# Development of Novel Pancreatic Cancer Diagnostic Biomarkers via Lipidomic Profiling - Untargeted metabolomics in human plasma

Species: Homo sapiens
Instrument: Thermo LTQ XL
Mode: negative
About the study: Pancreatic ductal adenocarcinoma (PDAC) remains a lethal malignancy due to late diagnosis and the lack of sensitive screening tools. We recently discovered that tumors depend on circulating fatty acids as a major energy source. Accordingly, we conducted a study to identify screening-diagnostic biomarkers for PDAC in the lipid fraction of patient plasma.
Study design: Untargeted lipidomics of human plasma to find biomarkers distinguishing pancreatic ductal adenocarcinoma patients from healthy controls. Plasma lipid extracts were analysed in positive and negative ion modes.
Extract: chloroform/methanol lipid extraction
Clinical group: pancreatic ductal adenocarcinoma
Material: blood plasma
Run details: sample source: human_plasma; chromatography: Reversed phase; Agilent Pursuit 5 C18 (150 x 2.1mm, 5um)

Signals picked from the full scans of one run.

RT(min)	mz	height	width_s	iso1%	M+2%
4.93	404.300	6.2e4	4	-	-
4.94	157.011	3.7e4	2	-	-
4.94	162.982	2.5e4	20	-	-
4.99	387.320	5.1e5	5	23	-
4.99	377.292	2.1e5	4	20	32
5.01	299.232	4.0e4	3	-	-
5.02	346.175	1.0e6	5	18	-
5.02	564.341	6.2e5	5	35	6
5.02	115.140	2.3e4	16	-	-
5.04	857.513	5.6e4	7	58	-
5.06	339.289	6.1e4	4	-	-
5.08	833.514	5.7e4	6	47	-
5.09	409.309	5.1e4	3	-	-
5.10	411.382	2.4e4	3	-	-
5.10	840.536	2.1e4	5	-	-
5.13	447.346	2.5e4	3	-	-
5.13	157.011	1.9e4	10	-	-
5.17	658.476	2.6e4	4	-	-
5.17	834.542	2.2e4	4	-	-
5.17	250.144	1.5e4	8	-	-
5.18	218.971	2.7e4	12	-	-
5.20	154.974	5.1e4	12	-	-
5.20	818.550	4.7e4	7	47	-
5.21	430.352	2.5e4	4	-	-
5.21	172.966	2.5e4	12	-	-
5.21	110.984	2.4e4	8	-	-
5.21	128.974	1.9e4	6	-	-
5.24	866.550	2.1e4	4	-	-
5.26	491.338	9.5e4	4	32	-
5.27	457.236	1.2e5	2	-	-
5.30	631.503	5.0e4	5	-	-
5.30	180.972	4.3e4	5	-	-
5.31	283.263	4.2e5	5	20	-
5.31	393.238	2.2e5	7	21	-
5.31	329.268	8.9e4	4	-	-
5.32	379.259	2.8e4	3	-	-
5.33	367.239	5.1e5	7	18	-
5.36	353.304	1.5e6	5	24	-
5.36	457.236	1.3e5	3	-	-
5.36	309.278	9.9e4	3	-	-
